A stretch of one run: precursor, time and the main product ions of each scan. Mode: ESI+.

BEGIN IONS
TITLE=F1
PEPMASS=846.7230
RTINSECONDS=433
184.0540 7
236.1307 8
365.0942 3
480.3691 6
498.3761 13
499.3828 3
584.4879 18
585.4957 5
586.5003 8
846.7229 100
END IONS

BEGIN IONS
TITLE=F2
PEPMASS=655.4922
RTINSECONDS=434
119.0620 3
176.0481 2
303.2215 5
319.2114 3
335.2494 2
337.2618 2
375.2414 2
486.2973 2
653.4285 4
655.4894 100
END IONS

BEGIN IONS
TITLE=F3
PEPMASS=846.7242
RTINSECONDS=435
184.0537 7
236.1346 8
480.3622 6
498.3734 12
499.3827 4
566.4765 5
584.4851 20
585.4928 12
586.5082 5
846.7213 100
END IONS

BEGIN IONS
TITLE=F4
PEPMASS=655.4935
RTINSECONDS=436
179.1217 11
282.2652 5
303.2212 54
305.2336 8
319.2133 9
337.2647 15
375.2456 8
486.2888 7
653.4739 10
655.4901 100
END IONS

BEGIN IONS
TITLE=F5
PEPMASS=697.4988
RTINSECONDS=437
337.2607 15
343.2155 18
377.2616 14
575.5015 17
597.4833 33
599.5007 33
600.5070 24
679.4915 62
680.4976 26
697.5042 100
END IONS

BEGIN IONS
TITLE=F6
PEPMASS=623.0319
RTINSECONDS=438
331.9431 10
393.9639 16
413.9722 10
415.9668 13
455.9821 14
475.9915 15
477.9848 33
540.0036 85
558.0153 28
623.0311 100
END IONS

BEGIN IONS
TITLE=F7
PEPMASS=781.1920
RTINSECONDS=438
184.0544 39
207.9825 2
223.0481 2
355.0618 5
356.0628 3
357.0635 3
373.0852 2
599.5018 2
699.5523 3
781.1918 100
END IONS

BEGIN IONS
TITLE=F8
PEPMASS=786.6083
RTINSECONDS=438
184.0538 100
185.0577 7
699.5582 8
700.5579 5
783.1940 20
784.1906 23
786.6124 11
END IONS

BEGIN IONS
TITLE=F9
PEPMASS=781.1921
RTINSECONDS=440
146.9589 4
184.0539 100
437.1831 5
599.5039 6
699.5535 11
781.1924 35
END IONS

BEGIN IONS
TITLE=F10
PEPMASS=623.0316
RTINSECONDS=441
331.9444 9
351.9516 8
393.9595 20
413.9735 9
455.9847 17
475.9893 21
477.9869 34
540.0038 89
558.0144 32
623.0326 100
END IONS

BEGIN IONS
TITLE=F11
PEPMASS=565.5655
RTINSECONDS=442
281.2809 17
282.2665 100
283.2708 23
299.2929 24
309.3145 17
310.3001 92
311.3028 24
327.3268 19
328.3286 6
565.5624 7
END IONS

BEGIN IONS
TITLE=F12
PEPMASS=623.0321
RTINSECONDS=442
331.9446 9
393.9637 19
415.9664 13
455.9819 20
475.9870 11
477.9835 37
540.0036 91
541.0042 9
558.0156 31
623.0305 100
END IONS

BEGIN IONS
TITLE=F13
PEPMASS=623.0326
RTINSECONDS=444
393.9626 17
413.9686 8
415.9643 9
455.9825 13
475.9861 18
477.9858 25
540.0037 92
541.0010 8
558.0156 24
623.0309 100
END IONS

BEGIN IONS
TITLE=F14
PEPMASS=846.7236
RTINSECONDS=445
184.0543 11
236.1353 9
365.1001 8
480.3646 5
498.3775 12
566.4762 4
584.4913 22
585.4904 7
586.5013 6
846.7231 100
END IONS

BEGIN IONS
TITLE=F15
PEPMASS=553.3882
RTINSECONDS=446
105.0434 5
184.0533 6
263.1842 5
313.1690 100
314.1710 21
315.1648 5
550.6277 46
551.3540 47
551.6259 18
553.3865 50
END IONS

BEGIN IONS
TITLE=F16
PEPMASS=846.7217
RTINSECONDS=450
184.0524 4
236.1317 11
416.1251 4
498.3785 12
499.3715 5
584.4885 17
585.4840 9
586.4976 4
587.5161 5
846.7214 100
END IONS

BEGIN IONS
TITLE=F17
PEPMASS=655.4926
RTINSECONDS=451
235.1157 4
282.2705 6
303.2186 4
319.2117 15
320.2142 4
339.2781 4
343.2115 5
653.4205 5
653.4682 6
655.4922 100
END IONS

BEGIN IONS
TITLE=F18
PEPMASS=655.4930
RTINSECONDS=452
203.0090 3
261.2038 3
299.2955 4
319.2121 9
339.2791 3
341.1985 4
365.1039 4
599.4991 3
653.4206 6
655.4912 100
END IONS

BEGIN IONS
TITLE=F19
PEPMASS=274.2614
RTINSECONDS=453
88.0464 9
91.0255 7
106.0593 11
107.0568 6
107.9408 6
184.9645 6
218.0873 5
230.2318 8
256.2495 17
274.2613 100
END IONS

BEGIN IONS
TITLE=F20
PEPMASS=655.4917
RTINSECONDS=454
282.2692 2
303.2172 4
319.2112 7
320.2187 3
339.2834 4
375.2453 6
376.2476 3
652.5256 2
653.4211 4
655.4905 100
END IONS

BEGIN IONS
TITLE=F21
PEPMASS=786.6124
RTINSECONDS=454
184.0538 100
185.0577 7
699.5535 14
700.5552 7
786.6172 14
END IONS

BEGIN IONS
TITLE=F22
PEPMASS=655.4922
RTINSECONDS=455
123.0165 3
176.0465 3
248.0729 3
282.2672 3
319.2119 13
337.2641 3
375.2411 5
653.4263 3
653.4961 3
655.4901 100
END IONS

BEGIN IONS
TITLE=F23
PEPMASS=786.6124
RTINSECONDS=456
184.0539 100
185.0564 5
699.5538 14
700.5574 6
786.6164 18
END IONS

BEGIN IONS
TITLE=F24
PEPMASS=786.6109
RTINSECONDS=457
184.0537 100
185.0566 13
699.5574 19
700.5616 7
786.6169 17
END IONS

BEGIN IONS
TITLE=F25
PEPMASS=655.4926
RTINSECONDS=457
135.0545 5
264.0837 6
282.2681 9
317.1978 8
319.2155 17
365.0958 8
375.2414 9
437.1808 6
653.4233 18
655.4921 100
END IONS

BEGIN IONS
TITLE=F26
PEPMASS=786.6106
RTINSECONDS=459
184.0537 100
185.0572 5
699.5579 15
700.5537 8
786.6187 14
END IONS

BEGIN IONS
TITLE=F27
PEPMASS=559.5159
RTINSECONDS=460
176.0451 3
184.8661 3
184.9611 9
218.0595 3
465.2374 3
557.2824 3
557.4329 13
557.4823 8
559.5152 100
END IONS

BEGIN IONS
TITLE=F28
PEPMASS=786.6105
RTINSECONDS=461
184.0539 100
185.0581 5
699.5554 19
700.5580 9
786.6213 14
END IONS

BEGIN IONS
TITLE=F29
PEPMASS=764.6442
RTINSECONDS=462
236.1344 13
480.3639 5
484.3982 6
498.3756 13
499.3820 8
500.3880 4
502.4069 32
503.4093 7
504.4134 3
764.6423 100
END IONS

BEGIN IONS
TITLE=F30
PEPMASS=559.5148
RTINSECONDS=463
184.9625 4
302.8021 2
557.4372 11
559.5150 100
END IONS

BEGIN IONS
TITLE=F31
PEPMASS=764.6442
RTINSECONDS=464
101.0427 3
236.1337 7
480.3615 3
484.3988 4
498.3738 15
499.3786 5
502.4091 20
503.4067 9
762.6217 5
764.6429 100
END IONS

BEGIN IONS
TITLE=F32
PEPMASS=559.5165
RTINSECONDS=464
132.9633 3
133.9948 3
176.0480 3
184.9604 4
264.2516 3
282.2697 4
295.1384 3
538.5104 4
557.4371 7
559.5154 100
END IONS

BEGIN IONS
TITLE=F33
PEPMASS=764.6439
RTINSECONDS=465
236.1336 11
480.3575 3
484.3947 4
498.3715 8
499.3810 5
500.3843 2
502.4092 31
503.4106 8
762.5756 3
764.6419 100
END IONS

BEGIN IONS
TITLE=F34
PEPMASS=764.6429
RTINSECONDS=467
162.0928 3
236.1324 8
484.3968 5
498.3788 17
499.3791 7
500.3925 4
502.4070 30
503.4095 9
762.5709 4
764.6442 100
END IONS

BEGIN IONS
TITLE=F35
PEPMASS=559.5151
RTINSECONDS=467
162.0292 5
176.0447 6
282.2681 11
300.2769 8
301.2844 5
520.5040 7
538.5195 6
557.4311 8
557.4962 7
559.5169 100
END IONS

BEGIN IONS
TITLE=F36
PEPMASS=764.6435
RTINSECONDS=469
184.0533 2
236.1331 9
480.3621 3
484.3928 3
498.3752 10
499.3798 3
502.4093 24
503.4129 8
762.5779 5
764.6455 100
END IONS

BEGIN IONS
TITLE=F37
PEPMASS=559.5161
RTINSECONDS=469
165.0308 2
175.0161 3
176.0449 4
184.9610 3
193.0686 4
214.9715 3
248.0723 2
557.4341 7
557.4971 6
559.5151 100
END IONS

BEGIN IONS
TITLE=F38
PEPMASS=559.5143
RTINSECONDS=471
123.0192 7
162.9803 2
184.9634 4
205.0246 2
337.1552 2
365.0952 4
499.2888 3
557.4342 16
557.4883 2
559.5143 100
END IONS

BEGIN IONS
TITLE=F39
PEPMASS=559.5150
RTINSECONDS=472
117.9347 3
123.0567 4
148.0124 2
162.0284 4
176.0090 3
176.0507 3
184.9601 3
346.8711 2
557.4326 7
559.5149 100
END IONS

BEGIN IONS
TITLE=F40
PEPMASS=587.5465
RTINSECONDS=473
133.9940 2
162.0296 2
176.0468 3
184.9612 6
200.9581 2
255.9965 2
288.8344 2
365.1017 4
459.3152 2
587.5464 100
END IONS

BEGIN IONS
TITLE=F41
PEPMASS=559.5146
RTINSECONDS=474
162.0320 3
176.0457 3
184.9593 6
200.9596 3
204.0435 4
365.0960 4
557.4352 14
557.4940 6
559.5142 100
END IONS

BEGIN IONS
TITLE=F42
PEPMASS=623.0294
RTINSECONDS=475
331.9494 15
393.9614 15
413.9677 10
415.9626 10
455.9857 14
475.9883 11
477.9842 41
540.0040 91
558.0148 26
623.0297 100
END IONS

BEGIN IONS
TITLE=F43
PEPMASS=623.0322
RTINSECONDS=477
393.9593 21
413.9753 12
415.9653 18
455.9796 14
475.9862 19
477.9857 38
540.0018 93
558.0148 25
621.4132 11
623.0323 100
END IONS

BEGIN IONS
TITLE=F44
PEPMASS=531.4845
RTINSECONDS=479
132.9643 2
176.0470 6
184.9599 7
203.0347 2
248.0700 3
349.1890 2
365.0960 16
529.4153 4
529.4683 2
531.4821 100
END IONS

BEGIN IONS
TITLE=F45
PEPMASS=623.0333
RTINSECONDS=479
393.9630 17
413.9723 12
415.9660 15
455.9839 15
475.9878 17
477.9844 34
540.0047 81
541.0082 14
558.0110 17
623.0328 100
END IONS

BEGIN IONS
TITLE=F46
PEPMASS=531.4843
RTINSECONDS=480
162.0307 7
175.0149 8
176.0530 4
184.9608 13
204.0409 9
365.0988 26
457.2268 5
529.3715 9
529.4039 7
531.4833 100
END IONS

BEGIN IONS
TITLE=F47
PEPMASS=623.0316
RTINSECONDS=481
176.0458 7
331.9464 10
393.9658 16
413.9758 8
455.9826 22
475.9891 12
477.9867 21
540.0046 66
558.0129 21
623.0321 100
END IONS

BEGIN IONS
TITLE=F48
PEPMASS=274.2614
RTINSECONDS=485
86.0299 4
88.0476 9
106.0613 5
184.9564 3
205.0474 4
254.2331 7
256.2484 11
274.2606 100
END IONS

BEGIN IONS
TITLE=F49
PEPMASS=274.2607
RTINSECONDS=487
80.9194 6
88.0456 9
102.0653 5
106.0603 8
117.0456 6
218.0562 7
230.1208 8
254.2317 13
256.2505 16
274.2600 100
END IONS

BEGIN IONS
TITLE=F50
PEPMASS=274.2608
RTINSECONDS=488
70.0331 10
88.0441 8
91.0249 7
100.0490 8
102.0629 8
184.9570 7
218.0909 7
230.2282 9
256.2499 25
274.2598 100
END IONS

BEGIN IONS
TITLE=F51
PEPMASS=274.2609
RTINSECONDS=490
88.0483 14
91.0250 4
102.0642 10
106.0596 8
191.0648 10
205.0831 5
254.2341 13
256.2479 18
257.2500 8
274.2606 100
END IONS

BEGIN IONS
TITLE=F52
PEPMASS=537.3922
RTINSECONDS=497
133.9963 5
162.0278 4
176.0453 7
181.0660 5
184.9590 9
282.2663 12
300.2958 4
499.2620 6
535.3178 5
537.3914 100
END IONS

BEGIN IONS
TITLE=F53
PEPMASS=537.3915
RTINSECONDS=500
175.0118 1
176.0446 4
184.9606 4
218.0578 2
281.2896 2
282.2654 7
283.2650 2
369.2002 4
535.3497 2
537.3906 100
END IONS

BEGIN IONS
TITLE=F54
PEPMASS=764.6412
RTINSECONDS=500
236.1351 9
498.3695 8
499.3755 7
502.4089 21
503.4093 12
537.3939 13
639.4954 10
640.4949 5
762.5769 5
764.6439 100
END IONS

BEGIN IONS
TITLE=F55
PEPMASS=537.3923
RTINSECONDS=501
162.0308 1
176.0458 1
184.9590 2
269.1270 1
281.2810 1
282.2679 4
283.2656 1
365.0952 1
369.1984 1
537.3915 100
END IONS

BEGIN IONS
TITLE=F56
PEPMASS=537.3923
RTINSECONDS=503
133.9924 6
175.0167 3
176.0440 9
184.9571 6
282.2679 12
283.2602 4
499.2693 4
535.3198 4
535.3687 3
537.3907 100
END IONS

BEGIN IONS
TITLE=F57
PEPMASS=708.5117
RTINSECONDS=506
439.1952 11
495.2625 80
496.2647 22
551.3266 100
552.3311 34
607.3904 81
608.3912 28
663.4528 78
664.4562 35
665.4669 11
END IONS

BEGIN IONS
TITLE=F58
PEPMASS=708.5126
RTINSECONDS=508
439.1959 13
495.2625 84
496.2659 17
551.3253 100
552.3292 38
553.3313 9
607.3897 83
608.3925 40
663.4529 75
664.4584 48
END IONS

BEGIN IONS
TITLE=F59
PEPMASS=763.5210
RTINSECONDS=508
101.0429 100
176.0500 9
184.0513 11
236.1331 19
437.1887 10
498.3720 22
502.4085 46
503.4127 24
760.4954 9
761.5566 7
END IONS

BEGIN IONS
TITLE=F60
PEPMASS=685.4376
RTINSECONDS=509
683.4363 3
685.4366 100
END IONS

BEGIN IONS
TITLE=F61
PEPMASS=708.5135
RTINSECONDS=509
439.1961 15
495.2620 93
496.2638 28
551.3263 100
552.3292 37
607.3909 93
608.3939 41
609.4020 9
663.4550 72
664.4561 39
END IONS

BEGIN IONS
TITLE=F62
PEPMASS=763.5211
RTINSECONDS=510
101.0433 100
176.0461 5
184.9610 5
236.1320 10
498.3800 15
502.4051 35
503.4002 9
663.4525 4
760.6072 6
END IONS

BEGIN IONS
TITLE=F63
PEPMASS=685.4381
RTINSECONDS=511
683.4362 2
685.4373 100
END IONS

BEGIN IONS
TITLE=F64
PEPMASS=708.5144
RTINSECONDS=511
439.1999 16
495.2625 79
496.2667 28
551.3278 100
552.3302 41
607.3915 98
608.3943 40
609.3994 9
663.4554 75
664.4578 35
END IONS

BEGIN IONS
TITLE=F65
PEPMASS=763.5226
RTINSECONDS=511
101.0431 100
102.0471 4
104.0793 4
236.1327 6
498.3747 8
502.4077 15
END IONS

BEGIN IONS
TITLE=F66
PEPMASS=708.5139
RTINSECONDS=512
439.2003 13
495.2628 97
496.2653 29
551.3256 100
552.3299 42
553.3322 8
607.3914 95
608.3963 41
663.4541 68
664.4590 38
END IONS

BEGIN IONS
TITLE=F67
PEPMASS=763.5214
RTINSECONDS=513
101.0436 100
236.1340 16
480.3648 9
498.3792 16
499.3795 7
502.4069 37
503.4176 9
673.5265 7
760.4747 8
760.6072 11
END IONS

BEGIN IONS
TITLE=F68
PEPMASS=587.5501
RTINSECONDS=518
133.0638 2
133.9925 4
162.0293 3
175.0148 2
176.0438 4
184.9597 8
185.9612 2
221.0201 2
459.3245 2
587.5474 100
END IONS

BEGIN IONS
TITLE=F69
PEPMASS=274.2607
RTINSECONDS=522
88.0495 6
102.0619 9
106.0573 9
191.0646 16
205.0845 7
230.1233 15
254.2336 8
256.2498 19
272.3084 8
274.2603 100
END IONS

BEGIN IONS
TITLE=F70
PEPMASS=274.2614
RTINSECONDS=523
88.0466 11
106.0586 5
115.0289 5
184.9640 4
191.0737 4
230.1215 7
230.2332 7
256.2507 14
257.2536 7
274.2610 100
END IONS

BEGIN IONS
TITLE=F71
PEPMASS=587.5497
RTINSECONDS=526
162.0282 5
176.0451 10
184.9603 8
192.9900 3
282.2669 3
299.3090 3
341.1907 3
459.3199 5
585.5249 6
587.5478 100
END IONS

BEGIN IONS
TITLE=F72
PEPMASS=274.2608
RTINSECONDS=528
88.0472 11
106.0616 8
135.0681 4
179.0679 5
184.9561 8
191.0639 5
256.2478 14
274.2601 100
END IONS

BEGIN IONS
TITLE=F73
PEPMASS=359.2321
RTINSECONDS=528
90.9479 9
184.9627 15
192.9877 7
359.2308 100
END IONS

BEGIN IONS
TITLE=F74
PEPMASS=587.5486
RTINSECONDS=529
132.9632 3
162.0297 3
175.0140 2
176.0460 5
184.9589 10
218.0578 2
226.9375 2
459.3228 5
585.5237 3
587.5460 100
END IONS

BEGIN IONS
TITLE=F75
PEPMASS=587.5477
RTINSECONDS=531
133.9942 6
162.0272 2
176.0463 5
184.9599 8
263.1093 2
346.9621 3
365.0923 2
459.3221 3
585.5283 3
587.5475 100
END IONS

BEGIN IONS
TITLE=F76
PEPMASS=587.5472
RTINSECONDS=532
175.0144 2
176.0471 7
176.9931 2
184.9593 7
218.0601 3
252.9477 3
459.3096 3
585.2748 2
585.5605 3
587.5489 100
END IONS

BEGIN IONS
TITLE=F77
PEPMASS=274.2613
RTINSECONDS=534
70.0346 6
102.0646 9
117.0433 7
184.9595 12
203.0655 7
230.2329 7
254.2338 9
256.2499 23
257.2491 6
274.2621 100
END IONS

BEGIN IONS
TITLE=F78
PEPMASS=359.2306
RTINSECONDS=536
90.9471 6
116.9637 5
158.9464 6
176.0452 7
184.9594 21
185.9631 6
188.9917 6
218.0570 8
359.2307 100
END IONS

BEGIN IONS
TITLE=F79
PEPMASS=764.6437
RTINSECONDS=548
184.0522 7
236.1355 8
484.3899 5
485.3986 7
498.3763 12
502.4054 20
503.4071 6
576.5157 6
761.6135 4
764.6434 100
END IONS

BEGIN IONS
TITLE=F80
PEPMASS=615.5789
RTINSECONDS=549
176.0484 2
216.9031 2
297.1549 2
365.0957 3
366.9919 2
415.9478 2
489.0387 2
613.3382 2
613.5494 2
615.5784 100
END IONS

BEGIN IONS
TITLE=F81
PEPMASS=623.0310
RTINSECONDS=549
331.9461 12
351.9497 11
393.9663 16
455.9861 11
475.9877 24
477.9820 39
540.0034 92
541.0034 12
558.0150 24
623.0324 100
END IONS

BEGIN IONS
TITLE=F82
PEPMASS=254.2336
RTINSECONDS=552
69.0409 7
97.0722 9
100.0856 5
123.0917 9
184.8695 7
193.1731 6
212.2193 100
213.2189 17
254.2344 13
END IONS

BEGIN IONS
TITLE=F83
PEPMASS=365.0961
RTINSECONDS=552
90.9484 18
158.9412 19
184.8704 11
184.9591 8
185.0180 6
203.0345 42
226.9333 14
320.0802 6
324.3579 6
365.0955 100
END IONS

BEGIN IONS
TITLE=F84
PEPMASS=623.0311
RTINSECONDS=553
393.9623 16
413.9684 16
415.9643 12
455.9793 18
475.9908 15
477.9849 34
540.0031 98
541.0041 10
558.0124 24
623.0301 100
END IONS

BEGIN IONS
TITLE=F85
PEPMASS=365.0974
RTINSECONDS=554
90.9475 49
158.9432 56
162.0280 13
162.9777 4
184.8670 27
203.0345 28
226.9314 10
365.0970 100
END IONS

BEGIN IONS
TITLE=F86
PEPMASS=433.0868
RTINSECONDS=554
90.9480 23
158.9421 32
184.8688 7
203.0334 17
226.9348 14
365.0969 100
366.0991 15
387.0771 6
END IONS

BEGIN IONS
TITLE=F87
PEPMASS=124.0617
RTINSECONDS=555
79.0235 7
80.0229 6
83.0309 36
93.0311 6
105.0435 5
106.0404 5
107.0326 22
121.0644 7
122.0690 8
124.0617 100
END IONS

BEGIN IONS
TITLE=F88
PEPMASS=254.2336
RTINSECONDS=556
81.0389 5
83.0550 6
109.0746 7
114.1011 4
128.1191 5
184.9593 7
212.2195 100
213.0987 9
213.2242 14
254.2334 14
END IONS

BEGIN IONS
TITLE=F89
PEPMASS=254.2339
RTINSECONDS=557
83.0561 6
128.1167 5
142.1401 4
156.1528 7
172.0634 4
210.2039 5
212.2206 100
213.2233 13
254.2377 12
END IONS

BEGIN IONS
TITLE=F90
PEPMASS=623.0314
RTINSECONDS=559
393.9626 17
413.9703 10
415.9666 12
455.9829 12
475.9887 19
477.9859 28
540.0046 79
541.0087 9
558.0139 24
623.0309 100
END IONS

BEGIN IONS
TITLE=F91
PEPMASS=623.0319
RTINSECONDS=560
393.9654 16
413.9704 10
415.9655 10
455.9840 17
475.9917 15
477.9857 31
540.0043 86
541.0074 11
558.0165 21
623.0324 100
END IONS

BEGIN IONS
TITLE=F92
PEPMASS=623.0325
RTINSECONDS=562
331.9437 10
393.9622 17
413.9691 12
415.9674 10
455.9812 18
475.9898 19
477.9854 28
540.0035 92
558.0162 27
623.0317 100
END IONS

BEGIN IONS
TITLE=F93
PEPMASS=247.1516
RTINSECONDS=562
114.9544 6
116.9461 7
117.9331 9
118.9445 10
124.0622 100
135.9476 26
136.9472 6
136.9624 8
146.9565 12
148.0641 35
END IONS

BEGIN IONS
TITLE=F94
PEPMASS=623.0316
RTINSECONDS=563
393.9651 15
413.9700 13
415.9655 10
455.9829 16
475.9903 16
477.9856 31
540.0033 87
541.0041 9
558.0144 29
623.0316 100
END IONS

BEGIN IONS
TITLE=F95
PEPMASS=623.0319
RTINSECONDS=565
331.9433 10
393.9630 19
413.9708 15
415.9651 13
455.9830 18
475.9890 17
477.9859 31
540.0046 89
558.0157 26
623.0317 100
END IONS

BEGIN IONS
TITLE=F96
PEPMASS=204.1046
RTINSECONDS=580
84.9303 27
98.0686 23
113.9380 11
114.9330 39
116.9492 85
131.9500 16
132.9451 100
142.9428 22
150.9555 21
158.0955 54
END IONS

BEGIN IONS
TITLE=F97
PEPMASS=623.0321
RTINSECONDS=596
331.9439 9
393.9640 20
413.9710 12
415.9666 13
455.9824 16
475.9889 20
477.9846 33
540.0034 84
558.0160 31
623.0316 100
END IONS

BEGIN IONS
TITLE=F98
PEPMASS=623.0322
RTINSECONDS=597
331.9425 10
393.9632 18
413.9697 13
415.9652 12
455.9828 15
475.9897 18
477.9851 33
540.0037 90
558.0148 31
623.0316 100
END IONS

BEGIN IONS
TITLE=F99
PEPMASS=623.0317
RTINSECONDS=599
393.9637 22
413.9710 14
415.9661 10
455.9819 20
475.9896 17
477.9857 36
540.0034 91
541.0059 10
558.0141 27
623.0314 100
END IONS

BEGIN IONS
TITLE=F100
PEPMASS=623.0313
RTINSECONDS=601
331.9428 8
393.9632 16
413.9693 12
415.9653 10
455.9835 16
475.9877 20
477.9856 30
540.0030 80
558.0164 22
623.0311 100
END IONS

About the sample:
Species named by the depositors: Several mushrooms species
Mass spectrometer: impact HD
Setting: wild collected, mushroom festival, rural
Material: mushroom fruiting body tissue
Extract: methanol
Dataset: Mount Pisgah Mushrooms 2019 Samples
Tags: Mushrooms, Mount Pisgah
